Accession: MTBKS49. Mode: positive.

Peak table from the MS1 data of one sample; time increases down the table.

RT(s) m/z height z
839 866.542 1.2e2 -
839 626.435 1.0e2 -
839 816.430 1.0e2 2
839 854.534 8.7e1 -
839 763.475 8.5e1 -
839 719.423 8.0e1 -
839 882.549 7.2e1 -
839 647.382 6.3e1 -
839 517.340 6.2e1 -
839 907.493 5.7e1 -
840 964.514 1.2e2 -
840 490.214 1.2e2 -
840 799.463 9.5e1 -
840 807.436 9.2e1 -
840 499.221 7.7e1 -
840 721.296 6.6e1 -
840 1009.528 5.4e1 -
840 837.447 1.1e2 -
840 631.374 9.2e1 -
840 675.396 8.0e1 -
840 555.357 7.6e1 -
840 781.514 7.1e1 -
840 619.419 6.4e1 -
840 979.478 6.1e1 1
840 335.249 6.0e1 -
840 661.398 5.6e1 -
841 958.557 1.8e2 -
841 760.444 1.7e2 -
841 887.427 1.4e2 -
841 793.437 8.2e1 -
841 533.351 6.9e1 -
841 924.521 6.1e1 -
841 1004.569 5.6e1 -
841 279.225 1.4e2 -
841 775.414 9.5e1 -
841 790.456 8.8e1 -
841 954.585 7.7e1 -
841 906.481 7.7e1 -
841 909.462 7.5e1 -
841 822.501 7.5e1 -
